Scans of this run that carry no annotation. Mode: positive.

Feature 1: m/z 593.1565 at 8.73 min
s (> 25 %): m/z 503.107 / 415.037 / 299.062 / 281.049 / 239.095 / 167.054
m (5–25 %): m/z 429.086 / 417.031 / 360.038 / 359.027 / 355.066 / 300.067 / 285.010 / 149.044

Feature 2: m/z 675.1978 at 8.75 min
s (> 25 %): m/z 675.199
m (5–25 %): m/z 673.230 / 673.160 / 672.217 / 672.163 / 507.091 / 432.080 / 355.066 / 301.065 / 225.040
w (≤ 5 %): m/z 505.095 / 358.068 / 281.047 / 273.914

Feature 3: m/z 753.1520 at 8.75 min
s (> 25 %): m/z 753.154
m (5–25 %): m/z 750.229 / 416.031 / 299.061 / 226.049 / 225.042
w (≤ 5 %): m/z 751.211 / 371.099 / 301.071 / 287.013 / 285.003 / 268.990 / 268.000 / 227.037

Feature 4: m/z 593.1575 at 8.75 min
s (> 25 %): m/z 430.089 / 415.038 / 359.026 / 355.071 / 344.979 / 300.065 / 299.061 / 283.046 / 281.054 / 239.091 / 225.043 / 207.039 / 167.058 / 149.042

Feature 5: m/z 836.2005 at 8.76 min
s (> 25 %): m/z 579.102 / 564.070 / 563.072 / 429.087 / 418.993 / 400.988 / 371.101 / 355.071 / 299.062 / 239.092 / 225.045 / 223.062 / 167.054 / 149.044

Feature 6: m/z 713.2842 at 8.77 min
s (> 25 %): m/z 713.281 / 505.080 / 489.059 / 373.085 / 355.072 / 299.061 / 297.080 / 225.042 / 223.064
m (5–25 %): m/z 577.128 / 418.996 / 285.009 / 267.001 / 237.077

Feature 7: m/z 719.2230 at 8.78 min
s (> 25 %): m/z 719.222
m (5–25 %): m/z 717.250 / 507.081 / 371.100 / 357.062 / 355.069 / 301.057 / 300.062 / 299.065 / 297.080 / 226.049 / 225.047 / 224.065 / 223.064

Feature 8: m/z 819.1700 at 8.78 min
s (> 25 %): m/z 356.071 / 355.069 / 299.063 / 285.010 / 239.093 / 225.045 / 167.055
m (5–25 %): m/z 579.106 / 564.077 / 418.995 / 400.986 / 371.102 / 149.045 / 147.064

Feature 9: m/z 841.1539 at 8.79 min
s (> 25 %): m/z 841.153
w (≤ 5 %): m/z 565.069 / 564.073 / 506.093 / 372.106 / 371.097 / 359.027 / 356.075 / 355.069 / 300.063 / 299.056 / 225.042 / 223.063 / 149.044

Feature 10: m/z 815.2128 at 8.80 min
s (> 25 %): m/z 356.068 / 355.069 / 299.061 / 239.095
m (5–25 %): m/z 429.087 / 415.036 / 359.028 / 357.066 / 285.008 / 281.050 / 225.042 / 221.083 / 167.055 / 149.044

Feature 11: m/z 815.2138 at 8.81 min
s (> 25 %): m/z 356.070 / 355.070 / 299.061 / 285.010 / 239.094 / 225.043 / 149.045
m (5–25 %): m/z 359.028 / 357.069 / 344.976 / 300.062 / 281.050 / 221.084 / 167.055

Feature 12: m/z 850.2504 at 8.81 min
s (> 25 %): m/z 445.120 / 429.087 / 372.102 / 371.101 / 359.028 / 355.070 / 299.062 / 285.010 / 281.050 / 266.999 / 225.043 / 223.063
m (5–25 %): m/z 373.098 / 356.069

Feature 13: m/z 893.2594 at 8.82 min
s (> 25 %): m/z 445.121 / 429.089 / 371.100 / 359.027 / 356.071 / 355.069 / 299.060 / 285.010 / 281.050 / 225.042 / 223.062 / 149.045
m (5–25 %): m/z 372.101 / 266.998

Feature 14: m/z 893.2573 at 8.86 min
s (> 25 %): m/z 445.122 / 429.088 / 372.103 / 371.100 / 356.070 / 355.070 / 299.062 / 223.064
m (5–25 %): m/z 503.107 / 359.024 / 285.010 / 239.097 / 167.055 / 149.046

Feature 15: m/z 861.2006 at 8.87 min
s (> 25 %): m/z 859.203 / 858.205 / 857.206
m (5–25 %): m/z 861.205
w (≤ 5 %): m/z 225.039 / 223.067 / 101.069

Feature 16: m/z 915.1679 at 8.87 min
s (> 25 %): m/z 915.171 / 913.265 / 857.203 / 856.207 / 855.206
m (5–25 %): m/z 859.210 / 858.203 / 789.983 / 677.984 / 321.929 / 250.911 / 247.932 / 245.937 / 229.922

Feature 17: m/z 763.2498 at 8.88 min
s (> 25 %): m/z 763.249 / 371.101 / 355.072
m (5–25 %): m/z 761.261 / 760.252 / 759.253 / 581.108 / 445.122 / 429.089 / 372.103 / 299.061 / 285.008 / 225.043 / 223.063

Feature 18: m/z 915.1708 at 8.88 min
s (> 25 %): m/z 915.172
m (5–25 %): m/z 913.272 / 858.200 / 857.208 / 856.209 / 855.210 / 677.976 / 355.076 / 321.927 / 247.932 / 245.940 / 229.924 / 167.057 / 149.042

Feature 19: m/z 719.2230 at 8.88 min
s (> 25 %): m/z 719.222
m (5–25 %): m/z 717.260 / 717.183 / 507.081 / 491.055 / 433.066 / 417.028 / 416.044 / 299.060 / 285.007 / 268.968 / 266.992 / 239.095 / 167.058

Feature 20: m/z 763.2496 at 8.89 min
s (> 25 %): m/z 763.247 / 760.256
m (5–25 %): m/z 761.243 / 759.256 / 565.073 / 491.057 / 429.090 / 373.090 / 372.099 / 371.100 / 355.071 / 300.063 / 299.059 / 223.062

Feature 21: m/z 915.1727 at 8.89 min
s (> 25 %): m/z 915.172
m (5–25 %): m/z 913.255 / 857.205 / 856.200 / 855.211 / 789.982 / 677.974 / 415.039 / 321.937 / 299.063 / 250.912 / 247.931 / 229.921 / 225.048

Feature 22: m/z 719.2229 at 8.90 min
s (> 25 %): m/z 719.224 / 716.193
m (5–25 %): m/z 717.237 / 717.194 / 715.184 / 579.133 / 492.053 / 433.060 / 344.976 / 300.054 / 299.068 / 282.037 / 225.044 / 149.045

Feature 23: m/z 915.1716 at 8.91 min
s (> 25 %): m/z 915.175
m (5–25 %): m/z 913.273 / 677.971 / 371.101 / 247.934 / 245.938 / 229.920
w (≤ 5 %): m/z 856.202 / 855.203 / 789.978 / 580.104 / 321.927 / 227.922 / 225.044

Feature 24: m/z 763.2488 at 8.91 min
s (> 25 %): m/z 763.246 / 761.256 / 760.256
m (5–25 %): m/z 759.252 / 581.106 / 491.079 / 419.994 / 402.985 / 299.067 / 285.008 / 283.034 / 266.998 / 237.079 / 149.043

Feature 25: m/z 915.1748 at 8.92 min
s (> 25 %): m/z 915.174 / 247.933
m (5–25 %): m/z 913.266 / 857.222 / 855.201 / 657.969 / 373.097 / 355.071 / 264.931 / 248.918 / 246.923 / 245.937 / 228.913 / 212.916

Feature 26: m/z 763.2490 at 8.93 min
s (> 25 %): m/z 763.249
m (5–25 %): m/z 761.272 / 761.236 / 565.078 / 492.059 / 491.050 / 490.060 / 420.000 / 402.989 / 401.987 / 327.970 / 267.003 / 225.040 / 149.046

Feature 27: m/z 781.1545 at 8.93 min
s (> 25 %): m/z 781.153
m (5–25 %): m/z 779.230 / 778.267 / 777.287 / 536.961 / 491.058 / 356.063 / 311.100 / 299.063 / 282.051 / 239.081 / 237.079 / 149.041
w (≤ 5 %): m/z 777.198

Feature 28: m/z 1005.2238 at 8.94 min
s (> 25 %): m/z 1005.224
m (5–25 %): m/z 371.103 / 355.069
w (≤ 5 %): m/z 447.118 / 445.121 / 429.086 / 372.102 / 357.068 / 356.073 / 300.061 / 299.061 / 285.011 / 225.042 / 223.063

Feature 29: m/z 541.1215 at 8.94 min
s (> 25 %): m/z 541.121
w (≤ 5 %): m/z 505.108 / 417.033 / 361.026 / 301.060 / 300.062 / 299.060 / 282.277 / 239.095 / 226.046 / 223.060 / 167.058 / 150.045 / 149.043

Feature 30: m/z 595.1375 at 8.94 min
s (> 25 %): m/z 355.070 / 299.062 / 297.083 / 225.044 / 223.064
m (5–25 %): m/z 357.067 / 356.070 / 301.059 / 300.063 / 285.009 / 281.051 / 266.999 / 224.064 / 207.033

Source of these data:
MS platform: maXis
Run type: blank
Method: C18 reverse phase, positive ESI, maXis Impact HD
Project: HMP cultures full set
Keywords: bacteria, cultures, gut
